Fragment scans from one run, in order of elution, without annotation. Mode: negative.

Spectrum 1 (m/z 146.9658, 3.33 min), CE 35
mass/charge,Int.
61.9881,9999

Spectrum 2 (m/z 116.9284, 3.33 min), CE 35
mass/charge,Int.
73.0292,1178
99.9254,9999
116.9282,7778

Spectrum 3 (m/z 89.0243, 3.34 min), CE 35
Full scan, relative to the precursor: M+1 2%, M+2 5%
mass/charge,Int.
51.8290,1422
60.3584,1341
61.5635,1330
62.5855,1398
65.6085,1393
81.6550,1639
86.7527,1348
89.0240,9999

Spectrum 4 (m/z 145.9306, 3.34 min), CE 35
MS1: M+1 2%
mass/charge,Int.
56.6117,3779
61.9878,9999
70.0755,3708
77.9957,3386

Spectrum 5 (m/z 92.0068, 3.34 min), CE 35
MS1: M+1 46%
mass/charge,Int.
50.2648,9198
51.3120,9999
52.9386,8442
62.4940,8608
63.4262,8983
70.2679,8285
75.6128,8158
80.6597,7782
81.4770,8197
87.7407,8837
88.1398,7817

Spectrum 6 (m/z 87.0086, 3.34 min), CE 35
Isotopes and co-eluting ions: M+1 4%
mass/charge,Int.
50.8889,8725
54.4263,8007
55.3485,7509
62.2585,9999
74.4766,8158
77.4619,8285
79.8260,8456

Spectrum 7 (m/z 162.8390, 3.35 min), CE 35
mass/charge,Int.
50.4005,3833
57.8837,4243
59.9062,4470
60.3664,4023
61.5319,4257
61.9880,3894
65.8314,4333
69.7542,3855
92.5832,3889
162.8386,9999

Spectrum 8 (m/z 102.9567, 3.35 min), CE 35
mass/charge,Int.
51.0913,9174
53.5237,8280
54.5130,8276
57.4178,8720
63.0776,9467
65.2322,9687
76.5919,8959
84.9482,9999

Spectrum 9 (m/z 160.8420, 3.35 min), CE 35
mass/charge,Int.
51.2834,5151
51.6432,4729
53.1765,5405
54.6502,4860
55.1827,5483
55.7874,5170
61.7599,6191
62.5300,5546
63.3494,5986
83.3365,5434
132.9805,6205
144.1395,5414
160.8411,9999

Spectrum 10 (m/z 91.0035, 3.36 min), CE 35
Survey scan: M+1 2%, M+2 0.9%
mass/charge,Int.
66.3302,9608
72.2885,8700
79.6796,9999

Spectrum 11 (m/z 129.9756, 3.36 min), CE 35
mass/charge,Int.
61.9881,9999

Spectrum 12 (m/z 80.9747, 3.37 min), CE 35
mass/charge,Int.
50.2910,7221
56.7255,7831
63.7852,8344
64.9343,8236
64.9530,7568
65.8755,6493
71.6176,9999
72.2029,6586

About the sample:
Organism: Vibrio cholerae
Instrument: Thermo Fusion Orbitrap
Sample: method: rp neg; material: bacterial cells; strain: N16961 background; factor: mutanat; sample source: Bacterial origin
Project: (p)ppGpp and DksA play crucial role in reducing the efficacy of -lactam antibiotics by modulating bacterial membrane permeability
